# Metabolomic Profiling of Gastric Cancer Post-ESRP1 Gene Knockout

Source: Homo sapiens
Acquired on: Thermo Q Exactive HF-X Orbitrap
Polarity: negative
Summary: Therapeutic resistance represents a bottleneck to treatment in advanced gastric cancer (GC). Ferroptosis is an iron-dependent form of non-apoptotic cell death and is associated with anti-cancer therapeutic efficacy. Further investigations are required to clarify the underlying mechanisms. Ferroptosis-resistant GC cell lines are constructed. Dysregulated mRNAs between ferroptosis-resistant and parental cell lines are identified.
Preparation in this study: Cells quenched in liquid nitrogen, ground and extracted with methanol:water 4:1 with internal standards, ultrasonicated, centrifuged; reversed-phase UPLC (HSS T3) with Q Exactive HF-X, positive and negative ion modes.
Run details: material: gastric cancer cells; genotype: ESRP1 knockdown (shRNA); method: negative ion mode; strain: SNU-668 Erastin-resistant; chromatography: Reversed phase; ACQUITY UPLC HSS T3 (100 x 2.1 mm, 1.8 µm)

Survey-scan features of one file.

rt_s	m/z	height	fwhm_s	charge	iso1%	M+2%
292	111.0189	1.6e6	13	-	-	-
292	90.0266	7.2e5	8	-	-	-
292	163.8459	3.9e5	89	-	-	-
293	80.9738	3.8e6	2	-	-	-
293	94.9240	3.4e6	2	-	-	-
293	82.9708	1.8e6	13	-	-	-
294	173.0812	2.1e6	3	1	12	-
294	500.2721	5.3e5	2	-	-	-
294	218.0818	5.1e5	3	-	-	-
294	274.1119	4.1e5	3	-	-	-
294	231.0276	3.5e5	3	-	-	-
294	110.9250	3.0e6	3	-	-	-
295	102.9557	2.5e6	3	-	-	-
295	204.0661	4.2e5	4	-	-	-
296	102.9557	2.7e6	7	-	-	-
296	358.1980	1.1e6	3	1	17	-
297	116.9275	2.9e6	2	-	-	-
297	108.9009	1.2e6	17	-	-	-
297	160.8786	2.9e5	19	-	-	-
298	112.9845	3.7e6	2	-	-	-
298	110.9250	3.2e6	3	-	-	-
298	172.8416	4.7e5	49	-	-	-
298	94.9240	3.6e6	6	-	-	-
298	160.8042	3.3e5	27	-	-	-
298	111.0189	1.6e6	30	-	-	-
299	203.8438	7.3e5	128	-	-	-
299	134.8826	5.4e5	33	-	-	-
299	720.8562	3.2e5	3	-	-	-
300	110.9250	3.2e6	2	-	-	-
300	94.9240	3.8e6	3	-	-	-
300	720.3544	3.4e5	2	-	-	-
300	150.9531	3.3e5	22	-	-	-
301	693.7726	5.3e5	2	2	68	-
301	112.9846	3.2e6	2	-	-	-
301	600.3888	4.1e5	3	1	37	40
302	110.9250	3.2e6	2	-	-	-
302	236.0925	3.8e6	3	1	15	-
302	464.2063	4.7e5	2	-	-	-
304	134.8936	2.9e6	1	-	-	-
304	116.9275	2.8e6	8	-	-	-
304	195.7606	2.8e5	49	-	-	-
304	392.1822	4.9e5	3	-	-	-
305	112.9846	3.3e6	3	-	-	-
305	129.8919	1.1e6	38	-	-	-
305	120.9538	2.0e6	6	-	-	-
306	110.9250	3.4e6	4	-	-	-
306	751.2859	2.9e5	3	2	117	-
306	154.8976	5.8e5	120	-	-	-
307	168.9482	5.7e5	73	-	-	-
307	307.1120	2.0e6	9	1	17	-
307	120.9538	1.9e6	2	-	-	-
307	89.0390	3.5e5	51	-	-	-
308	343.0884	2.9e5	3	-	-	-
308	247.0821	5.9e5	3	-	-	-
308	275.1038	5.4e5	3	-	-	-
309	110.9250	3.6e6	3	-	-	-
309	464.2063	5.6e5	3	-	-	-
309	144.0445	4.6e5	4	-	-	-
310	112.9846	3.8e6	4	1	3	-
310	130.9826	1.6e6	24	-	-	-
310	116.0707	7.1e5	237	-	-	-
310	206.9722	3.9e5	31	-	-	-
310	392.1823	3.7e5	6	-	-	-
311	229.1343	6.6e5	6	-	-	-
311	110.9250	3.4e6	2	-	-	-
312	108.9009	1.3e6	15	-	-	-
313	557.3294	1.6e6	3	1	26	-
313	112.9846	3.4e6	3	-	-	-
313	197.8572	3.0e5	12	-	-	-
314	120.9538	2.0e6	7	-	-	-
315	202.0902	5.1e5	5	-	-	-
315	156.8946	3.9e5	119	-	-	-
316	130.0864	2.1e6	73	-	-	-
316	82.9708	2.2e6	27	-	-	-
316	171.8307	3.6e5	101	-	-	-
316	120.9538	2.0e6	2	-	-	-
316	108.9009	1.4e6	5	-	-	-
317	301.1590	1.2e6	3	-	-	-
317	170.8463	3.8e5	5	-	-	-
317	159.9812	3.7e5	17	-	-	-
318	110.9250	3.8e6	4	-	-	-
318	217.1076	6.0e5	4	-	-	-
318	160.8031	3.2e5	12	-	-	-
319	237.0766	6.1e5	3	-	-	-
319	112.9846	3.7e6	5	-	-	-
319	161.8491	3.9e5	82	-	-	-
319	146.8658	3.1e5	25	-	-	-
320	168.8492	3.3e5	31	-	-	-
320	731.2918	4.8e5	2	1	32	-
320	89.0083	3.4e5	68	-	-	-
321	311.9745	3.7e5	19	-	-	-
321	112.9846	3.7e6	3	-	-	-
322	264.1813	3.5e5	3	-	-	-
323	343.1395	3.3e5	3	-	-	-
323	162.7997	3.0e5	32	-	-	-
323	112.9846	3.3e6	2	-	-	-
323	160.8803	3.3e5	16	-	-	-
324	211.8304	4.4e5	91	-	-	-
324	90.9993	3.8e5	14	-	-	-
325	150.9530	3.3e5	7	-	-	-
325	858.9129	2.9e5	2	-	-	-
326	138.8890	3.9e5	21	-	-	-
326	154.8679	5.0e5	51	-	-	-
326	167.8362	5.0e5	27	-	-	-
327	82.9708	2.1e6	12	-	-	-
327	196.9433	3.1e5	24	-	-	-
328	148.9827	3.0e5	26	-	-	-
328	119.9460	1.9e6	67	-	-	-
328	572.2530	5.0e5	3	2	89	-
328	130.0863	2.0e6	23	-	-	-
328	78.9178	7.0e5	53	-	-	-
329	150.9531	3.1e5	5	-	-	-
330	172.8296	4.1e5	23	-	-	-
330	197.7544	3.0e5	36	-	-	-
331	226.0273	9.8e5	3	-	-	-
331	228.0243	3.4e5	3	-	-	-
331	91.0059	2.9e5	10	-	-	-
331	241.0538	7.7e5	3	-	-	-
332	138.9512	3.2e5	20	-	-	-
332	120.9538	2.1e6	8	-	-	-
332	772.3366	6.7e5	3	1	38	-
332	189.1125	5.9e5	3	-	-	-
332	144.8688	3.1e5	48	-	-	-
332	169.8333	6.8e5	128	-	-	-
332	182.9765	3.3e5	29	-	-	-
333	82.9708	2.1e6	4	-	-	-
333	112.9846	3.4e6	4	-	-	-
333	120.9538	2.3e6	1	-	-	-
333	111.0189	1.5e6	6	-	-	-
334	211.9461	3.7e6	35	-	-	-
334	337.1223	2.9e5	2	-	-	-
335	160.9818	4.2e5	25	-	-	-
335	274.8868	2.9e5	13	-	-	-
335	131.9834	2.9e5	10	-	-	-
335	320.8884	4.0e5	29	-	-	-
336	102.9557	2.9e6	42	-	-	-
336	226.9030	1.1e6	63	-	-	-
336	150.9529	4.0e5	4	-	-	-
336	236.9319	4.4e5	67	-	-	-
336	89.0388	3.8e5	55	-	-	-
336	245.8701	1.9e6	48	-	-	-
336	130.9826	1.7e6	30	-	-	-
336	111.0189	1.7e6	58	-	-	-
336	321.2026	8.7e5	2	-	-	-
336	251.9251	6.7e5	50	-	-	-
336	174.8388	5.3e5	79	-	-	-
336	168.8355	5.3e5	38	-	-	-
336	184.9340	3.5e5	32	-	-	-
336	91.0060	3.1e5	12	-	-	-
337	112.9221	3.6e6	58	-	-	-
337	272.9589	3.6e6	107	1	27	29
337	112.9846	3.5e6	4	-	-	-
337	210.9494	3.0e6	34	-	-	-
337	240.0430	2.9e6	3	1	13	31
337	160.9753	2.8e6	146	-	-	-
337	291.9464	7.6e5	47	-	-	-
337	403.9287	3.0e5	10	-	-	-
337	152.9435	1.3e6	73	-	-	-
337	151.9466	1.0e6	93	1	18	-
337	283.9145	9.7e5	54	-	-	-
337	248.1323	3.1e5	2	-	-	-
338	248.8638	9.6e5	50	-	-	-
338	189.1125	7.5e5	3	-	-	-
338	234.9348	6.5e5	68	-	-	-
338	386.9388	5.4e5	22	-	-	-
338	377.9111	4.5e5	16	-	-	-
338	170.8324	7.4e5	51	-	-	-
338	211.9526	5.0e5	26	-	-	-
338	217.9376	2.9e5	17	-	-	-
339	186.9240	1.5e6	30	-	-	-
339	378.9070	6.4e5	36	-	-	-
339	228.8999	4.2e5	66	-	-	-
339	395.8975	3.4e5	8	-	-	-
339	330.9173	2.9e5	18	-	-	-
339	246.8666	3.8e6	55	1	23	-
339	159.9783	2.3e6	146	-	-	-
339	265.9279	8.7e5	63	-	-	-
339	87.0077	5.6e5	107	-	-	-
339	148.9822	3.0e5	22	-	-	-
339	122.9510	1.1e6	99	1	14	-
339	367.8822	5.4e5	15	-	-	-
339	356.8525	4.0e5	14	1	38	-
339	288.8786	3.1e5	6	-	-	-
340	282.9181	1.0e6	54	-	-	-
340	460.1753	3.2e5	2	-	-	-
340	370.8757	4.5e5	19	-	-	-
341	366.8811	8.9e5	37	-	-	-
341	114.9876	5.7e5	76	-	-	-
341	312.8569	5.6e5	18	1	26	-
341	358.8497	5.0e5	16	-	-	-
341	149.9496	2.9e6	111	-	-	-
341	224.9059	1.1e6	64	-	-	-
341	245.1392	1.0e6	5	-	-	-
341	253.9220	5.0e5	30	-	-	-
341	304.8252	3.5e5	31	-	-	-
342	82.9708	2.4e6	5	-	-	-
342	368.8781	9.2e5	31	-	-	-
342	104.9588	7.5e5	63	-	-	-
342	106.9561	3.5e5	33	-	-	-
342	225.9069	3.2e5	25	-	-	-
342	360.8471	3.1e5	7	-	-	-
342	257.8962	7.9e5	30	-	-	-
342	111.9258	7.4e5	52	-	-	-
342	258.8929	6.5e5	34	-	-	-
342	245.0433	5.4e5	3	-	-	-
342	139.9413	4.3e5	20	-	-	-
342	125.0962	3.5e5	2	-	-	-
342	167.9363	3.7e6	45	-	-	-
342	376.9100	9.2e5	36	-	-	-
342	90.0267	8.7e5	82	-	-	-
342	193.9590	5.4e5	33	-	-	-
343	120.9538	2.5e6	19	-	-	-
343	280.9209	2.2e6	62	-	-	-
343	137.9441	8.7e5	44	-	-	-
343	227.9038	2.9e5	12	-	-	-
343	136.8907	1.5e6	54	-	-	-
343	132.8992	3.0e5	6	-	-	-
343	266.9246	8.3e5	54	-	-	-
343	135.8938	6.8e5	9	-	-	-
344	374.2211	3.1e6	8	-	-	-
344	289.9489	2.6e6	59	1	30	-
344	91.0189	9.6e5	32	-	-	-
344	261.1373	3.3e5	10	-	-	-
344	92.0059	1.3e6	331	-	-	-
344	166.9398	1.1e6	30	-	-	-
344	376.2179	1.0e6	8	-	-	-
344	139.0060	4.5e5	2	-	-	-
344	121.9546	4.2e5	24	-	-	-
344	406.1977	6.0e5	2	-	-	-
344	302.8280	5.1e5	28	-	-	-
344	143.9149	4.5e5	47	-	-	-
344	322.8855	4.2e5	3	-	-	-
345	130.0863	1.7e6	29	-	-	-
345	114.9193	9.0e5	55	-	-	-
345	177.9655	4.7e5	21	-	-	-
345	169.9337	4.4e5	28	-	-	-
345	150.9531	3.5e5	19	-	-	-
345	91.0060	3.2e5	3	-	-	-
345	699.8050	7.3e5	2	2	76	-
345	148.9164	3.1e5	17	-	-	-
345	140.8872	2.9e5	24	-	-	-
345	315.1746	2.2e6	2	1	18	-
345	892.3641	4.6e5	3	2	72	-
346	880.8773	1.9e6	3	2	104	-
346	375.2246	7.3e5	7	-	-	-
346	138.9495	3.9e5	34	-	-	-
346	89.0391	3.5e5	41	-	-	-
346	140.9477	2.8e5	26	-	-	-
346	144.9117	5.3e5	42	-	-	-
346	891.8626	3.9e5	3	1	85	-
346	243.1235	3.6e5	8	-	-	-
346	348.8208	2.9e5	24	-	-	-
347	175.9679	3.2e6	47	1	16	-
347	487.3049	2.2e6	7	1	27	31
347	610.2529	1.9e6	2	2	70	-
347	514.3236	9.9e5	5	1	28	-
347	401.2400	7.2e5	6	-	-	-
347	160.8332	6.5e5	4	-	-	-
347	621.2439	5.7e5	2	2	69	-
347	190.9278	5.0e5	7	-	-	-
347	640.2262	3.9e5	2	2	77	-
347	112.9845	3.4e6	5	-	-	-
347	145.0861	1.8e6	3	-	-	-
347	172.8672	5.9e5	7	-	-	-
347	163.0009	5.2e5	17	-	-	-
347	590.2612	3.9e5	2	-	-	-
347	148.9145	3.0e5	28	-	-	-
348	170.8700	9.4e5	25	-	-	-
348	166.8322	3.2e6	24	-	-	-
348	108.9009	1.9e6	28	-	-	-
348	162.7992	1.2e6	9	-	-	-
348	162.8310	7.1e5	3	-	-	-
348	89.0075	3.7e5	35	-	-	-
348	369.8794	3.5e5	25	-	-	-
348	222.8819	3.4e5	26	-	-	-
349	162.8759	1.2e6	23	-	-	-
349	180.8988	8.0e5	7	-	-	-
349	149.9523	4.6e5	51	-	-	-
349	408.2054	4.6e5	4	-	-	-
349	214.1444	4.4e5	2	-	-	-
349	168.9369	4.2e5	21	-	-	-
349	162.8782	1.2e6	7	-	-	-
349	162.8299	6.7e5	8	-	-	-
349	393.9000	4.8e5	23	-	-	-
349	207.0505	4.3e5	34	-	-	-
349	542.2459	3.9e5	2	-	-	-
349	173.0298	3.6e5	27	-	-	-
350	112.9221	3.6e6	21	1	15	-
350	169.0862	4.0e5	6	-	-	-
350	297.9110	3.5e5	10	-	-	-
350	82.9708	3.7e6	8	-	-	-
350	218.9340	1.1e6	96	-	-	-
350	343.2231	8.5e5	2	-	-	-
350	397.1135	7.2e5	2	-	-	-
350	627.2984	5.3e5	2	2	65	-
350	96.9272	5.0e5	32	-	-	-
350	292.7993	4.4e5	12	-	-	-
350	310.8597	3.7e5	32	-	-	-
350	199.0969	3.4e5	6	-	-	-
350	329.1899	2.8e6	2	-	-	-
350	131.8890	1.8e6	56	-	-	-
350	255.0693	1.4e6	3	-	-	-
350	526.1641	1.1e6	3	1	35	-
350	300.8308	4.6e5	11	-	-	-
350	409.2227	3.6e5	6	-	-	-
350	140.8854	3.1e5	21	-	-	-
351	206.9078	2.1e6	46	-	-	-
351	270.8923	1.2e6	11	-	-	-
351	266.8640	5.3e5	10	-	-	-
351	138.9511	3.8e5	15	-	-	-
351	306.9390	3.3e6	39	1	30	-
351	263.1054	1.4e6	2	-	-	-
351	273.1343	1.0e6	2	-	-	-
351	263.8569	9.0e5	8	1	26	-
351	249.8336	5.6e5	8	-	-	-
351	225.8123	4.4e5	8	-	-	-
351	159.1018	4.4e5	3	-	-	-
351	390.1952	3.7e5	4	-	-	-
351	294.7963	3.6e5	16	-	-	-
351	140.9237	3.0e5	25	-	-	-
351	255.1236	2.9e5	3	-	-	-
352	271.8886	3.7e6	52	1	25	35
352	232.8433	3.0e6	10	1	24	-
352	216.9367	2.1e6	112	-	-	-
352	224.8116	1.6e6	9	-	-	-
352	194.9558	6.3e5	36	-	-	-
352	210.9022	4.9e5	17	-	-	-
352	125.0962	4.6e5	3	-	-	-
352	139.9234	3.2e5	37	-	-	-
352	566.2726	3.2e5	6	-	-	-
352	140.9488	3.1e5	17	-	-	-
352	141.9178	2.5e6	61	-	-	-
352	201.1126	1.0e6	4	-	-	-
352	222.8145	7.9e5	10	-	-	-
352	286.8815	6.1e5	5	-	-	-
352	288.8787	5.5e5	6	-	-	-
352	209.9355	4.4e5	5	-	-	-
352	138.8895	3.9e5	20	-	-	-
352	163.1120	3.9e5	3	-	-	-
352	282.7702	3.8e5	8	-	-	-
352	184.9728	3.2e5	16	-	-	-
352	304.7647	3.1e5	16	-	-	-
353	259.8625	1.6e6	8	1	23	108
353	238.8348	8.6e5	26	1	23	-
353	154.9693	8.4e5	14	-	-	-
353	262.8605	5.8e5	5	-	-	-
353	121.0285	5.8e5	105	-	-	-
353	253.8278	4.6e5	9	-	-	-
353	243.9558	4.2e5	22	-	-	-
353	258.8322	4.2e5	14	-	-	-
353	313.1112	3.5e5	3	-	-	-
353	207.9086	3.3e5	7	-	-	-
353	296.9102	1.4e6	10	-	-	-
353	134.8826	1.2e6	13	-	-	-
353	152.9721	1.2e6	15	-	-	-
353	308.9361	9.4e5	13	-	-	-
353	298.9074	9.1e5	8	-	-	-
353	233.9270	7.4e5	9	-	-	-
353	256.8351	6.9e5	13	-	-	-
353	349.1978	6.9e5	2	-	-	-
353	321.9229	4.8e5	3	-	-	-
353	228.1601	4.6e5	2	-	-	-
353	353.1424	3.5e5	8	-	-	-
353	284.7674	3.3e5	10	-	-	-
353	151.8732	3.0e5	14	-	-	-
354	156.9110	3.0e6	19	-	-	-
354	226.8087	1.3e6	12	1	25	47
354	209.0943	7.8e5	15	-	-	-
354	251.8308	7.0e5	8	-	-	-
354	264.8668	4.9e5	13	-	-	-
354	198.8761	4.5e5	15	-	-	-
354	319.9257	4.1e5	3	-	-	-
354	213.1127	3.9e5	2	-	-	-
354	196.8790	3.8e5	17	-	-	-
354	276.8527	3.2e5	3	-	-	-
354	108.9009	2.8e6	6	-	-	-
354	171.1019	6.6e5	3	-	-	-
354	227.1285	6.0e5	6	-	-	-
354	367.1578	4.1e5	7	-	-	-
355	355.2057	5.0e5	2	-	-	-
355	254.8380	4.8e5	9	-	-	-
355	709.1711	3.9e5	4	-	-	-
355	314.7936	3.4e5	16	-	-	-
355	181.9733	3.2e5	2	-	-	-
355	269.0852	1.9e6	3	-	-	-
355	208.9050	1.7e6	39	-	-	-
355	246.8062	4.7e5	13	-	-	-
355	357.1737	3.8e5	8	-	-	-
355	256.7618	2.9e5	10	-	-	-
356	186.9240	2.7e6	15	-	-	-
356	215.1283	8.2e5	3	-	-	-
356	367.2119	4.0e5	8	-	-	-
356	393.2279	3.3e5	6	-	-	-
356	248.8034	3.1e5	15	-	-	-
356	162.8011	9.1e5	28	-	-	-
356	176.8359	6.9e5	9	-	-	-
356	667.1894	6.3e5	3	1	46	-
356	327.1270	6.1e5	3	-	-	-
356	305.0817	6.1e5	2	-	-	-
356	235.9242	3.9e5	10	-	-	-
